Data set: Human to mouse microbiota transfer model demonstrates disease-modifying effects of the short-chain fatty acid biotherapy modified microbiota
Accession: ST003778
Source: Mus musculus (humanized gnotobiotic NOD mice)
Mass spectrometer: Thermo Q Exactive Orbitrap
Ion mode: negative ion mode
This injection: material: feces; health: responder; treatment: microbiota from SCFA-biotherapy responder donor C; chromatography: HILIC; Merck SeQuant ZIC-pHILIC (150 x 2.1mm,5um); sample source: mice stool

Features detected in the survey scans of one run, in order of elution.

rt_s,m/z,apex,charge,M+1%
568,271.0940,2.7e5,-,-
568,321.1087,2.7e5,-,-
568,109.0293,2.6e5,-,-
569,323.1369,1.8e6,1,19
569,101.0242,8.2e5,-,-
569,135.0450,8.2e5,-,-
569,163.0399,7.2e5,-,-
569,252.0537,4.0e5,-,-
569,259.0939,3.1e5,-,-
569,459.1246,3.0e5,-,-
569,317.1354,3.0e5,-,-
569,251.1137,2.8e5,-,-
570,126.0196,2.3e6,-,-
570,123.0450,7.8e5,-,-
570,167.0348,6.1e5,-,-
570,386.1094,5.8e5,-,-
570,368.1201,3.7e5,-,-
570,424.5787,3.4e5,-,-
570,389.1078,3.3e5,-,-
570,271.1303,3.1e5,-,-
571,144.1028,4.2e5,-,-
571,103.0399,3.3e5,-,-
571,203.0326,3.2e5,-,-
571,273.1341,3.2e5,-,-
571,222.0882,2.9e5,-,-
572,160.0614,1.9e6,-,-
572,403.1719,1.8e6,-,-
572,292.1405,5.9e5,-,-
572,282.1101,5.8e5,-,-
572,110.0246,4.9e5,-,-
572,178.0178,4.5e5,-,-
572,428.0853,4.2e5,-,-
572,201.0227,3.9e5,-,-
572,214.1196,3.9e5,-,-
572,300.0723,3.6e5,-,-
572,392.1461,3.4e5,-,-
572,231.0983,3.1e5,-,-
572,354.1190,3.0e5,-,-
572,183.0660,2.6e6,-,-
572,246.0981,2.0e6,-,-
572,221.0456,8.5e5,-,-
572,350.1087,3.4e5,-,-
572,153.0559,3.1e5,-,-
572,850.1624,2.9e5,-,-
573,133.0505,2.2e6,-,-
573,208.0284,1.8e6,-,-
573,164.0577,1.7e6,-,-
573,176.0563,1.6e6,-,-
573,187.0247,1.1e6,-,-
573,378.1202,3.5e5,-,-
573,279.1347,3.0e5,-,-
573,413.5815,2.7e5,-,-
574,276.0505,7.6e5,-,-
574,414.0864,3.5e5,-,-
574,118.0508,3.0e5,-,-
574,198.0240,2.9e5,-,-
574,230.0758,2.8e5,-,-
574,335.1246,2.6e5,-,-
574,388.1223,2.6e5,-,-
575,307.1297,1.7e6,-,-
575,188.0563,1.3e6,-,-
575,302.0878,1.2e6,-,-
575,266.0665,7.3e5,-,-
575,116.0715,2.7e5,-,-
575,237.0418,2.6e5,-,-
576,273.0881,6.8e5,-,-
576,229.0978,6.3e5,-,-
576,404.1736,4.0e5,-,-
576,279.0180,3.0e5,-,-
576,827.1662,2.8e5,-,-
577,177.0403,1.5e6,-,-
577,142.0872,1.2e6,-,-
577,283.5657,7.3e5,-,-
577,246.0612,4.2e5,-,-
577,226.4029,3.3e5,-,-
578,164.0479,1.5e6,2,27
578,157.0617,4.1e5,-,-
578,127.0512,3.6e5,-,-
578,291.0720,2.9e5,-,-
578,343.1700,2.8e5,-,-
579,245.0667,1.5e6,-,-
579,214.0356,7.6e5,-,-
579,206.0127,7.4e5,-,-
579,184.0249,3.7e5,-,-
579,356.0985,3.2e5,-,-
580,187.0722,1.4e6,-,-
580,110.9579,5.4e5,-,-
580,434.1667,3.7e5,-,-
580,353.0872,3.0e5,-,-
581,234.0982,1.1e6,-,-
581,191.0018,1.0e6,-,-
581,308.1333,3.0e5,-,-
581,113.0356,2.7e5,-,-
582,283.0642,2.7e6,-,-
582,198.0881,7.1e5,-,-
582,191.0197,5.3e5,-,-
582,180.9812,3.3e5,-,-
582,201.0879,2.7e5,-,-
582,226.1083,2.6e5,-,-
582,449.1300,4.8e5,-,-
582,368.1464,3.9e5,-,-
582,256.1187,3.7e5,-,-
582,210.0881,3.6e5,-,-
582,236.0675,3.2e5,-,-
582,140.0352,2.7e5,-,-
582,355.1507,2.5e5,-,-
583,342.1668,1.6e6,-,-
583,176.9862,9.9e5,-,-
583,190.0719,7.8e5,-,-
583,231.1237,7.2e5,-,-
583,220.0365,5.2e5,-,-
583,162.0771,2.7e5,-,-
583,256.0713,2.7e5,-,-
584,398.0744,1.4e6,2,54
584,375.1193,6.3e5,-,-
584,317.1029,5.5e5,-,-
584,189.0333,3.6e5,-,-
584,290.0682,3.0e5,-,-
584,220.0632,2.5e5,-,-
585,262.0578,7.2e5,-,-
585,797.1567,6.6e5,1,34
585,253.0831,3.4e5,-,-
585,397.1255,3.1e5,-,-
585,179.0019,2.5e5,-,-
586,143.0348,1.0e6,-,-
586,254.1026,8.8e5,-,-
586,568.1378,8.6e5,-,-
586,498.1353,4.2e5,-,-
587,290.1245,6.2e5,-,-
587,291.1090,6.1e5,-,-
587,170.0458,4.8e5,-,-
587,271.0455,4.8e5,-,-
587,156.0302,4.0e5,-,-
587,147.0571,3.5e5,-,-
587,651.3085,3.2e5,-,-
587,367.1504,3.0e5,-,-
587,268.0470,2.9e5,-,-
587,141.0669,2.9e5,-,-
587,433.1090,2.6e5,-,-
588,258.0514,2.1e6,1,13
588,460.1202,8.3e5,1,25
588,193.0175,5.9e5,-,-
588,246.0451,4.1e5,-,-
588,197.1181,4.1e5,-,-
588,514.3254,3.8e5,-,-
588,179.0461,2.6e5,-,-
589,220.0825,1.6e6,-,-
589,216.0339,5.0e5,-,-
589,523.2510,3.4e5,-,-
589,342.0789,3.1e5,-,-
589,116.0352,2.9e5,-,-
590,416.1309,4.7e5,-,-
590,324.0229,4.3e5,-,-
590,215.1036,4.2e5,-,-
590,233.0125,3.7e5,-,-
590,281.0349,3.6e5,-,-
590,210.9916,3.3e5,-,-
590,217.0283,3.0e5,-,-
591,265.0443,1.2e6,-,-
591,348.0929,3.1e5,-,-
592,200.0563,2.4e6,1,8
592,306.0574,1.1e6,-,-
592,282.0288,5.7e5,-,-
592,181.0176,5.7e5,-,-
592,149.0454,4.3e5,-,-
592,147.0450,4.2e5,-,-
592,412.1241,3.7e5,-,-
592,181.0618,3.4e5,-,-
592,228.0512,3.2e5,-,-
592,305.0361,3.2e5,-,-
592,156.0777,3.2e5,-,-
592,130.0508,3.1e5,-,-
592,359.1457,2.9e5,-,-
592,361.1137,2.3e6,1,18
592,327.0718,1.1e6,-,-
592,279.0382,8.0e5,-,-
592,327.0440,6.2e5,-,-
592,186.9705,5.9e5,-,-
592,249.0074,5.9e5,-,-
592,493.0979,4.8e5,-,-
592,240.0536,3.9e5,-,-
592,121.0294,3.5e5,-,-
592,230.1142,2.7e5,-,-
593,198.0407,5.9e5,-,-
593,356.1468,3.9e5,-,-
594,174.0987,2.5e6,-,-
594,259.1183,1.3e6,-,-
594,184.0726,8.4e5,-,-
594,261.1343,7.0e5,-,-
594,173.0929,5.6e5,-,-
594,569.1114,3.1e5,-,-
594,282.0437,2.7e5,-,-
594,381.1661,2.6e5,-,-
594,163.0248,2.6e5,-,-
595,165.0227,1.2e6,-,-
595,292.1038,6.7e5,-,-
595,349.1138,5.6e5,-,-
595,324.1212,3.6e5,-,-
595,424.2085,3.3e5,-,-
595,122.0610,3.0e5,-,-
